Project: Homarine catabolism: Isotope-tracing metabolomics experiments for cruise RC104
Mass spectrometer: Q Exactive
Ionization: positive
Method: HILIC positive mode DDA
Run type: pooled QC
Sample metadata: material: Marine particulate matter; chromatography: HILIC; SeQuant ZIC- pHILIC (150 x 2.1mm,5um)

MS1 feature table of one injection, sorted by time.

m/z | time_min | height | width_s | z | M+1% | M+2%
195.123 | 0.53 | 8.1e3 | 9 | - | - | -
83.056 | 0.78 | 1.7e4 | 30 | - | - | -
213.095 | 0.81 | 6.5e3 | 13 | - | - | -
168.069 | 0.85 | 2.2e4 | 6 | - | - | -
179.035 | 0.88 | 7.7e3 | 43 | - | - | -
234.918 | 0.96 | 6.9e3 | 33 | - | - | -
83.066 | 1.05 | 1.8e4 | 61 | - | - | -
195.123 | 1.05 | 9.1e3 | 25 | - | - | -
341.037 | 1.08 | 6.7e3 | 30 | - | - | -
73.085 | 1.13 | 6.5e3 | 25 | - | - | -
121.089 | 1.20 | 7.0e3 | 40 | - | - | -
640.318 | 1.25 | 1.2e4 | 23 | - | - | -
460.269 | 1.28 | 3.4e4 | 24 | - | - | -
124.043 | 1.28 | 1.0e4 | 16 | - | - | -
432.238 | 1.30 | 6.6e4 | 32 | - | - | -
415.212 | 1.33 | 3.3e4 | 34 | - | - | -
293.191 | 1.33 | 1.2e4 | 18 | - | - | -
442.338 | 1.35 | 2.3e4 | 28 | - | - | -
335.011 | 1.35 | 1.1e4 | 14 | - | - | -
500.380 | 1.35 | 7.4e3 | 12 | - | - | -
243.183 | 1.38 | 4.6e4 | 36 | - | - | -
464.253 | 1.38 | 2.4e4 | 18 | - | - | -
522.295 | 1.38 | 1.6e4 | 22 | - | - | -
129.139 | 1.38 | 9.2e3 | 22 | - | - | -
580.336 | 1.38 | 6.9e3 | 13 | - | - | -
382.280 | 1.40 | 1.0e4 | 17 | - | - | -
461.273 | 1.40 | 9.8e3 | 18 | - | - | -
362.269 | 1.40 | 9.5e3 | 14 | - | - | -
404.195 | 1.40 | 8.7e3 | 8 | - | - | -
165.070 | 1.40 | 6.7e3 | 15 | - | - | -
462.237 | 1.40 | 6.5e3 | 9 | - | - | -
433.242 | 1.43 | 2.0e4 | 30 | - | - | -
473.265 | 1.43 | 1.0e4 | 24 | - | - | -
322.175 | 1.43 | 8.7e3 | 9 | - | - | -
586.271 | 1.43 | 7.4e3 | 11 | - | - | -
384.296 | 1.45 | 5.3e4 | 30 | - | - | -
301.216 | 1.45 | 3.6e4 | 21 | 1 | 27 | -
406.210 | 1.45 | 2.5e4 | 14 | - | - | -
334.238 | 1.45 | 2.2e4 | 21 | - | - | -
364.285 | 1.45 | 1.8e4 | 19 | - | - | -
367.269 | 1.45 | 1.5e4 | 27 | - | - | -
404.280 | 1.45 | 1.2e4 | 14 | - | - | -
409.226 | 1.45 | 1.2e4 | 28 | - | - | -
456.224 | 1.45 | 9.8e3 | 11 | - | - | -
479.300 | 1.45 | 9.4e3 | 6 | - | - | -
338.269 | 1.48 | 2.6e4 | 18 | - | - | -
354.285 | 1.48 | 1.5e4 | 18 | - | - | -
596.328 | 1.48 | 8.7e3 | 18 | - | - | -
336.253 | 1.50 | 5.2e4 | 18 | 1 | 26 | -
269.211 | 1.50 | 4.6e4 | 21 | - | - | -
586.307 | 1.50 | 1.9e4 | 33 | - | - | -
341.211 | 1.50 | 1.5e4 | 24 | - | - | -
223.206 | 1.50 | 9.1e3 | 12 | - | - | -
275.201 | 1.53 | 7.1e4 | 22 | - | - | -
381.283 | 1.53 | 3.3e4 | 26 | - | - | -
314.269 | 1.53 | 3.0e4 | 19 | - | - | -
243.685 | 1.53 | 1.4e4 | 30 | - | - | -
392.243 | 1.53 | 1.4e4 | 27 | - | - | -
331.209 | 1.53 | 1.0e4 | 12 | - | - | -
378.264 | 1.55 | 7.0e4 | 21 | 1 | 27 | -
309.227 | 1.55 | 6.6e4 | 26 | 1 | 18 | -
291.195 | 1.55 | 6.5e4 | 25 | 1 | 20 | -
408.223 | 1.55 | 5.7e4 | 33 | - | - | -
308.222 | 1.55 | 4.2e4 | 19 | - | - | -
325.237 | 1.55 | 2.6e4 | 28 | - | - | -
478.265 | 1.55 | 2.3e4 | 37 | - | - | -
251.201 | 1.55 | 1.9e4 | 22 | - | - | -
406.295 | 1.55 | 1.8e4 | 24 | - | - | -
335.222 | 1.55 | 1.6e4 | 30 | - | - | -
263.149 | 1.55 | 1.5e4 | 16 | - | - | -
277.216 | 1.55 | 1.4e4 | 13 | - | - | -
421.258 | 1.55 | 1.4e4 | 6 | - | - | -
408.238 | 1.55 | 1.4e4 | 29 | - | - | -
296.243 | 1.55 | 1.2e4 | 9 | - | - | -
249.206 | 1.55 | 8.9e3 | 12 | - | - | -
494.260 | 1.55 | 8.4e3 | 14 | - | - | -
343.227 | 1.55 | 7.6e3 | 14 | - | - | -
354.264 | 1.58 | 6.9e4 | 20 | 1 | 21 | -
324.217 | 1.58 | 5.8e4 | 29 | 1 | 16 | -
364.197 | 1.58 | 5.7e4 | 31 | - | - | -
326.254 | 1.58 | 5.3e4 | 24 | 1 | 20 | -
333.206 | 1.58 | 4.1e4 | 28 | - | - | -
310.238 | 1.58 | 3.1e4 | 19 | - | - | -
348.202 | 1.58 | 2.9e4 | 32 | - | - | -
357.204 | 1.58 | 2.7e4 | 19 | - | - | -
293.211 | 1.58 | 2.4e4 | 22 | - | - | -
145.101 | 1.58 | 2.0e4 | 32 | - | - | -
158.154 | 1.58 | 2.0e4 | 29 | - | - | -
422.290 | 1.58 | 1.7e4 | 21 | - | - | -
312.253 | 1.58 | 1.7e4 | 19 | - | - | -
325.216 | 1.58 | 1.5e4 | 16 | - | - | -
307.227 | 1.58 | 1.5e4 | 15 | - | - | -
321.242 | 1.58 | 1.2e4 | 15 | - | - | -
385.299 | 1.58 | 1.2e4 | 24 | - | - | -
191.164 | 1.58 | 1.0e4 | 17 | - | - | -
684.344 | 1.58 | 9.7e3 | 22 | - | - | -
237.185 | 1.58 | 9.3e3 | 22 | - | - | -
317.211 | 1.60 | 7.1e4 | 37 | 1 | 24 | -
394.259 | 1.60 | 4.5e4 | 28 | 1 | 31 | -
324.238 | 1.60 | 4.4e4 | 25 | - | - | -
265.180 | 1.60 | 4.2e4 | 21 | - | - | -
338.144 | 1.60 | 4.0e4 | 13 | - | - | -
267.195 | 1.60 | 3.8e4 | 22 | - | - | -
350.232 | 1.60 | 3.4e4 | 19 | - | - | -
287.164 | 1.60 | 3.0e4 | 23 | - | - | -
366.227 | 1.60 | 2.6e4 | 29 | - | - | -
396.223 | 1.60 | 2.4e4 | 26 | - | - | -
303.144 | 1.60 | 2.1e4 | 34 | - | - | -
129.070 | 1.60 | 1.9e4 | 32 | - | - | -
370.295 | 1.60 | 1.8e4 | 27 | - | - | -
310.186 | 1.60 | 1.8e4 | 26 | - | - | -
135.081 | 1.60 | 1.7e4 | 50 | - | - | -
276.204 | 1.60 | 1.5e4 | 18 | - | - | -
189.127 | 1.60 | 1.3e4 | 18 | - | - | -
255.174 | 1.60 | 1.3e4 | 18 | - | - | -
157.101 | 1.60 | 1.3e4 | 18 | - | - | -
398.238 | 1.60 | 1.2e4 | 12 | - | - | -
221.154 | 1.60 | 1.1e4 | 15 | - | - | -
340.233 | 1.60 | 1.1e4 | 9 | - | - | -
227.143 | 1.60 | 1.1e4 | 9 | - | - | -
128.062 | 1.60 | 9.8e3 | 13 | - | - | -
111.044 | 1.63 | 5.6e4 | 25 | - | - | -
410.202 | 1.63 | 4.3e4 | 21 | - | - | -
302.233 | 1.63 | 4.0e4 | 16 | - | - | -
451.218 | 1.63 | 3.3e4 | 16 | - | - | -
304.175 | 1.63 | 3.2e4 | 23 | - | - | -
211.097 | 1.63 | 3.2e4 | 22 | - | - | -
331.191 | 1.63 | 3.1e4 | 32 | - | - | -
307.191 | 1.63 | 2.9e4 | 24 | - | - | -
276.144 | 1.63 | 2.7e4 | 26 | - | - | -
117.070 | 1.63 | 2.4e4 | 34 | - | - | -
149.060 | 1.63 | 2.1e4 | 25 | - | - | -
305.175 | 1.63 | 2.1e4 | 29 | - | - | -
524.271 | 1.63 | 2.0e4 | 39 | - | - | -
177.127 | 1.63 | 1.9e4 | 34 | - | - | -
338.217 | 1.63 | 1.9e4 | 35 | - | - | -
364.233 | 1.63 | 1.8e4 | 23 | - | - | -
356.279 | 1.63 | 1.7e4 | 27 | - | - | -
259.169 | 1.63 | 1.6e4 | 35 | - | - | -
309.206 | 1.63 | 1.6e4 | 28 | - | - | -
347.185 | 1.63 | 1.6e4 | 26 | - | - | -
378.212 | 1.63 | 1.4e4 | 48 | - | - | -
191.107 | 1.63 | 1.4e4 | 55 | - | - | -
402.270 | 1.63 | 1.4e4 | 15 | - | - | -
327.141 | 1.63 | 1.2e4 | 13 | - | - | -
346.186 | 1.63 | 1.2e4 | 22 | - | - | -
203.107 | 1.63 | 1.2e4 | 62 | - | - | -
161.133 | 1.63 | 9.9e3 | 15 | - | - | -
368.243 | 1.65 | 6.4e4 | 28 | - | - | -
370.207 | 1.65 | 5.7e4 | 23 | - | - | -
328.248 | 1.65 | 4.2e4 | 23 | - | - | -
330.264 | 1.65 | 3.9e4 | 22 | - | - | -
350.181 | 1.65 | 3.6e4 | 23 | - | - | -
300.217 | 1.65 | 3.5e4 | 22 | - | - | -
322.150 | 1.65 | 3.0e4 | 22 | - | - | -
119.086 | 1.65 | 2.7e4 | 38 | - | - | -
433.207 | 1.65 | 2.4e4 | 20 | - | - | -
131.086 | 1.65 | 2.3e4 | 40 | - | - | -
113.060 | 1.65 | 2.1e4 | 28 | - | - | -
336.202 | 1.65 | 2.0e4 | 29 | - | - | -
177.055 | 1.65 | 1.9e4 | 41 | - | - | -
254.160 | 1.65 | 1.8e4 | 26 | - | - | -
480.244 | 1.65 | 1.7e4 | 32 | - | - | -
175.112 | 1.65 | 1.6e4 | 44 | - | - | -
211.133 | 1.65 | 1.4e4 | 39 | - | - | -
107.050 | 1.65 | 1.3e4 | 18 | - | - | -
510.255 | 1.65 | 1.2e4 | 16 | - | - | -
305.159 | 1.65 | 1.2e4 | 18 | - | - | -
181.163 | 1.65 | 1.2e4 | 12 | - | - | -
329.172 | 1.65 | 1.2e4 | 15 | - | - | -
338.196 | 1.65 | 1.2e4 | 13 | - | - | -
344.210 | 1.65 | 1.2e4 | 12 | - | - | -
356.243 | 1.65 | 1.1e4 | 19 | - | - | -
324.202 | 1.68 | 5.3e4 | 22 | - | - | -
473.200 | 1.68 | 4.3e4 | 18 | - | - | -
452.249 | 1.68 | 3.3e4 | 19 | - | - | -
366.176 | 1.68 | 2.8e4 | 19 | - | - | -
340.212 | 1.68 | 2.6e4 | 31 | - | - | -
133.101 | 1.68 | 2.1e4 | 40 | - | - | -
101.060 | 1.68 | 1.8e4 | 38 | - | - | -
147.081 | 1.68 | 1.7e4 | 64 | - | - | -
163.075 | 1.68 | 1.7e4 | 40 | - | - | -
388.236 | 1.68 | 1.7e4 | 20 | - | - | -
297.185 | 1.68 | 1.6e4 | 25 | - | - | -
115.076 | 1.68 | 1.5e4 | 40 | - | - | -
239.089 | 1.68 | 1.3e4 | 16 | - | - | -
438.285 | 1.68 | 1.3e4 | 28 | - | - | -
406.243 | 1.68 | 1.2e4 | 16 | - | - | -
259.118 | 1.68 | 1.2e4 | 34 | - | - | -
268.212 | 1.68 | 1.1e4 | 15 | - | - | -
298.201 | 1.70 | 6.1e4 | 18 | - | - | -
261.133 | 1.70 | 5.6e4 | 18 | - | - | -
294.191 | 1.70 | 4.7e4 | 23 | - | - | -
245.154 | 1.70 | 4.2e4 | 31 | - | - | -
460.276 | 1.70 | 4.0e4 | 23 | - | - | -
358.243 | 1.70 | 3.4e4 | 25 | - | - | -
271.169 | 1.70 | 3.3e4 | 31 | - | - | -
352.197 | 1.70 | 2.8e4 | 31 | - | - | -
410.254 | 1.70 | 2.7e4 | 32 | - | - | -
349.201 | 1.70 | 2.5e4 | 20 | - | - | -
223.097 | 1.70 | 2.0e4 | 50 | - | - | -
416.249 | 1.70 | 2.0e4 | 26 | - | - | -
376.248 | 1.70 | 1.9e4 | 25 | - | - | -
200.165 | 1.70 | 1.7e4 | 31 | - | - | -
159.117 | 1.70 | 1.6e4 | 28 | - | - | -
308.207 | 1.70 | 1.4e4 | 24 | - | - | -
432.262 | 1.70 | 1.4e4 | 20 | - | - | -
147.117 | 1.70 | 1.4e4 | 35 | - | - | -
135.117 | 1.70 | 1.3e4 | 37 | - | - | -
345.152 | 1.70 | 1.3e4 | 16 | - | - | -
506.260 | 1.70 | 1.3e4 | 19 | - | - | -
364.212 | 1.70 | 1.3e4 | 15 | - | - | -
255.159 | 1.70 | 1.3e4 | 15 | - | - | -
243.123 | 1.70 | 1.2e4 | 9 | - | - | -
177.091 | 1.70 | 1.1e4 | 15 | - | - | -
229.107 | 1.72 | 6.3e4 | 25 | - | - | -
424.218 | 1.72 | 3.6e4 | 19 | - | - | -
253.165 | 1.72 | 3.3e4 | 22 | - | - | -
197.117 | 1.72 | 3.1e4 | 31 | - | - | -
290.160 | 1.72 | 3.1e4 | 25 | - | - | -
380.228 | 1.72 | 2.3e4 | 25 | - | - | -
153.091 | 1.72 | 2.2e4 | 56 | - | - | -
121.101 | 1.72 | 2.1e4 | 42 | - | - | -
223.133 | 1.72 | 2.1e4 | 34 | - | - | -
306.191 | 1.72 | 2.1e4 | 31 | - | - | -
233.154 | 1.72 | 2.0e4 | 22 | - | - | -
249.149 | 1.72 | 2.0e4 | 32 | - | - | -
216.196 | 1.72 | 1.9e4 | 22 | - | - | -
179.107 | 1.72 | 1.8e4 | 45 | - | - | -
306.155 | 1.72 | 1.6e4 | 12 | - | - | -
298.186 | 1.72 | 1.6e4 | 22 | - | - | -
219.138 | 1.72 | 1.6e4 | 34 | - | - | -
538.286 | 1.72 | 1.6e4 | 28 | - | - | -
552.302 | 1.72 | 1.6e4 | 28 | - | - | -
369.246 | 1.72 | 1.6e4 | 18 | - | - | -
512.271 | 1.72 | 1.5e4 | 24 | - | - | -
434.239 | 1.72 | 1.5e4 | 23 | - | - | -
239.128 | 1.72 | 1.4e4 | 29 | - | - | -
380.191 | 1.72 | 1.2e4 | 17 | - | - | -
468.212 | 1.72 | 1.2e4 | 10 | - | - | -
237.149 | 1.72 | 1.2e4 | 23 | - | - | -
424.306 | 1.72 | 1.1e4 | 19 | - | - | -
362.217 | 1.72 | 1.1e4 | 12 | - | - | -
143.086 | 1.72 | 1.1e4 | 22 | - | - | -
314.217 | 1.75 | 5.9e4 | 19 | - | - | -
223.118 | 1.75 | 4.0e4 | 26 | - | - | -
183.102 | 1.75 | 3.5e4 | 28 | - | - | -
372.223 | 1.75 | 3.0e4 | 19 | - | - | -
292.175 | 1.75 | 3.0e4 | 25 | - | - | -
246.170 | 1.75 | 1.9e4 | 52 | - | - | -
231.138 | 1.75 | 1.8e4 | 32 | - | - | -
193.122 | 1.75 | 1.6e4 | 42 | - | - | -
356.191 | 1.75 | 1.5e4 | 20 | - | - | -
281.175 | 1.75 | 1.4e4 | 26 | - | - | -
274.201 | 1.75 | 1.3e4 | 24 | - | - | -
373.199 | 1.75 | 1.3e4 | 19 | - | - | -
149.117 | 1.75 | 1.3e4 | 13 | - | - | -
225.149 | 1.75 | 1.2e4 | 20 | - | - | -
284.186 | 1.75 | 1.2e4 | 29 | - | - | -
115.055 | 1.75 | 9.2e3 | 22 | - | - | -
109.102 | 1.77 | 5.2e4 | 42 | - | - | -
226.165 | 1.77 | 4.9e4 | 13 | - | - | -
199.097 | 1.77 | 2.2e4 | 37 | - | - | -
280.175 | 1.77 | 2.0e4 | 32 | - | - | -
207.138 | 1.77 | 1.6e4 | 37 | - | - | -
436.218 | 1.77 | 1.6e4 | 59 | - | - | -
139.075 | 1.77 | 1.5e4 | 34 | - | - | -
312.217 | 1.77 | 1.5e4 | 31 | - | - | -
478.228 | 1.77 | 1.5e4 | 17 | - | - | -
229.143 | 1.77 | 1.2e4 | 28 | - | - | -
413.273 | 1.77 | 1.2e4 | 13 | - | - | -
144.138 | 1.77 | 1.1e4 | 13 | - | - | -
241.143 | 1.77 | 1.0e4 | 18 | - | - | -
193.144 | 1.80 | 6.0e4 | 16 | - | - | -
311.222 | 1.80 | 2.2e4 | 25 | - | - | -
426.249 | 1.80 | 1.6e4 | 55 | - | - | -
398.217 | 1.80 | 1.4e4 | 41 | - | - | -
141.091 | 1.80 | 1.4e4 | 32 | - | - | -
524.234 | 1.80 | 1.4e4 | 15 | - | - | -
346.222 | 1.80 | 1.3e4 | 20 | - | - | -
214.180 | 1.80 | 1.1e4 | 29 | - | - | -
388.254 | 1.82 | 6.6e4 | 19 | 1 | 18 | -
308.170 | 1.82 | 6.1e4 | 13 | - | - | -
328.196 | 1.82 | 5.8e4 | 18 | - | - | -
321.154 | 1.82 | 4.3e4 | 12 | - | - | -
366.212 | 1.82 | 4.1e4 | 15 | - | - | -
279.159 | 1.82 | 4.1e4 | 35 | - | - | -
210.170 | 1.82 | 4.0e4 | 15 | - | - | -
384.238 | 1.82 | 3.8e4 | 35 | - | - | -
432.281 | 1.82 | 2.8e4 | 23 | - | - | -
187.097 | 1.82 | 2.5e4 | 19 | - | - | -
291.144 | 1.82 | 2.4e4 | 12 | - | - | -
261.149 | 1.82 | 2.2e4 | 28 | - | - | -
354.212 | 1.82 | 2.1e4 | 31 | - | - | -
354.176 | 1.82 | 2.0e4 | 22 | - | - | -
209.117 | 1.82 | 1.9e4 | 29 | - | - | -
312.202 | 1.82 | 1.8e4 | 19 | - | - | -
382.222 | 1.82 | 1.8e4 | 45 | - | - | -
83.056 | 1.82 | 1.7e4 | 56 | - | - | -
330.227 | 1.82 | 1.7e4 | 34 | - | - | -
318.191 | 1.82 | 1.5e4 | 36 | - | - | -
436.254 | 1.82 | 1.3e4 | 28 | - | - | -
222.134 | 1.82 | 1.3e4 | 19 | - | - | -
382.207 | 1.82 | 1.3e4 | 23 | - | - | -
371.183 | 1.82 | 1.3e4 | 22 | - | - | -
151.112 | 1.82 | 1.2e4 | 31 | - | - | -
173.137 | 1.82 | 1.2e4 | 20 | - | - | -
328.259 | 1.84 | 5.9e4 | 24 | - | - | -
412.269 | 1.84 | 3.9e4 | 45 | - | - | -
165.112 | 1.84 | 2.8e4 | 15 | - | - | -
182.139 | 1.84 | 2.2e4 | 16 | - | - | -
227.128 | 1.84 | 1.4e4 | 35 | - | - | -
217.191 | 1.84 | 1.4e4 | 34 | - | - | -
121.065 | 1.84 | 1.3e4 | 41 | - | - | -
390.176 | 1.84 | 1.2e4 | 13 | - | - | -
552.266 | 1.84 | 1.1e4 | 15 | - | - | -
252.144 | 1.84 | 9.5e3 | 10 | - | - | -
394.207 | 1.87 | 3.8e4 | 32 | - | - | -
327.201 | 1.87 | 2.8e4 | 18 | - | - | -
422.238 | 1.87 | 2.6e4 | 29 | - | - | -
171.138 | 1.87 | 1.8e4 | 29 | - | - | -
169.122 | 1.87 | 1.5e4 | 38 | - | - | -
267.159 | 1.87 | 1.3e4 | 32 | - | - | -
216.123 | 1.87 | 1.2e4 | 24 | - | - | -
314.196 | 1.89 | 2.9e4 | 23 | - | - | -
482.260 | 1.89 | 2.4e4 | 16 | - | - | -
358.259 | 1.89 | 1.7e4 | 32 | - | - | -
454.228 | 1.89 | 1.7e4 | 19 | - | - | -
441.344 | 1.89 | 1.6e4 | 21 | - | - | -
209.154 | 1.89 | 1.5e4 | 44 | - | - | -
328.212 | 1.89 | 1.2e4 | 35 | - | - | -
117.055 | 1.92 | 5.7e4 | 22 | - | - | -
375.214 | 1.92 | 3.1e4 | 21 | - | - | -
326.181 | 1.92 | 3.0e4 | 21 | - | - | -
196.170 | 1.92 | 2.5e4 | 31 | - | - | -
294.155 | 1.92 | 1.8e4 | 16 | - | - | -
123.117 | 1.92 | 1.4e4 | 47 | - | - | -
440.213 | 1.92 | 1.1e4 | 17 | - | - | -
205.107 | 1.92 | 9.7e3 | 12 | - | - | -
127.076 | 1.92 | 9.6e3 | 22 | - | - | -
199.181 | 1.92 | 8.5e3 | 32 | - | - | -
187.144 | 1.94 | 2.8e4 | 37 | - | - | -
272.186 | 1.94 | 2.2e4 | 36 | - | - | -
246.243 | 1.94 | 1.9e4 | 39 | - | - | -
276.181 | 1.94 | 1.6e4 | 38 | - | - | -
278.160 | 1.94 | 1.6e4 | 39 | - | - | -
221.170 | 1.94 | 1.6e4 | 32 | - | - | -
532.297 | 1.94 | 1.4e4 | 10 | - | - | -
195.138 | 1.94 | 1.1e4 | 25 | - | - | -
320.207 | 1.94 | 8.8e3 | 13 | - | - | -
296.170 | 1.97 | 4.2e4 | 35 | - | - | -
279.170 | 1.97 | 4.0e4 | 20 | - | - | -
233.102 | 1.97 | 3.1e4 | 15 | - | - | -
268.139 | 1.97 | 1.6e4 | 20 | - | - | -
143.107 | 1.97 | 1.5e4 | 22 | - | - | -
396.801 | 1.97 | 1.3e4 | 32 | - | - | -
248.149 | 1.97 | 1.3e4 | 12 | - | - | -
211.144 | 1.97 | 1.2e4 | 10 | - | - | -
139.112 | 1.97 | 1.1e4 | 26 | - | - | -
218.212 | 1.99 | 5.5e4 | 29 | - | - | -
174.149 | 1.99 | 2.7e4 | 26 | - | - | -
231.006 | 1.99 | 2.4e4 | 22 | - | - | -
181.122 | 1.99 | 2.0e4 | 41 | - | - | -
251.131 | 1.99 | 1.5e4 | 12 | - | - | -
260.186 | 1.99 | 1.5e4 | 31 | - | - | -
180.175 | 1.99 | 1.4e4 | 12 | - | - | -
199.189 | 1.99 | 1.3e4 | 31 | - | - | -
215.128 | 1.99 | 1.2e4 | 22 | - | - | -
346.259 | 1.99 | 1.2e4 | 26 | - | - | -
272.149 | 1.99 | 1.1e4 | 18 | - | - | -
352.160 | 1.99 | 1.1e4 | 10 | - | - | -
376.197 | 2.02 | 3.1e4 | 19 | - | - | -
185.117 | 2.02 | 3.0e4 | 22 | - | - | -
116.107 | 2.02 | 1.6e4 | 43 | - | - | -
280.139 | 2.02 | 1.2e4 | 12 | - | - | -
167.107 | 2.04 | 5.3e4 | 28 | - | - | -
158.118 | 2.04 | 2.3e4 | 42 | - | - | -
596.292 | 2.04 | 1.5e4 | 15 | - | - | -
186.149 | 2.04 | 1.4e4 | 31 | - | - | -
342.227 | 2.07 | 4.5e4 | 39 | 1 | 23 | -
135.102 | 2.07 | 3.6e4 | 34 | - | - | -
191.091 | 2.07 | 2.4e4 | 17 | - | - | -
348.165 | 2.07 | 2.4e4 | 22 | - | - | -
283.717 | 2.07 | 1.7e4 | 26 | - | - | -
126.078 | 2.07 | 1.1e4 | 32 | - | - | -
442.328 | 2.07 | 1.1e4 | 13 | - | - | -
302.244 | 2.07 | 9.5e3 | 10 | - | - | -
329.243 | 2.09 | 5.4e4 | 15 | 1 | 20 | -
152.128 | 2.09 | 4.7e4 | 20 | - | - | -
372.274 | 2.09 | 4.6e4 | 16 | - | - | -
226.129 | 2.09 | 2.0e4 | 14 | - | - | -
157.086 | 2.09 | 1.8e4 | 10 | - | - | -
124.112 | 2.09 | 1.5e4 | 18 | - | - | -
240.144 | 2.11 | 1.7e4 | 7 | - | - | -
125.096 | 2.11 | 1.4e4 | 56 | - | - | -
192.175 | 2.11 | 1.3e4 | 38 | - | - | -
123.941 | 2.11 | 1.1e4 | 16 | - | - | -
271.118 | 2.11 | 1.0e4 | 19 | - | - | -
334.186 | 2.14 | 2.6e4 | 19 | - | - | -
248.186 | 2.14 | 2.1e4 | 25 | - | - | -
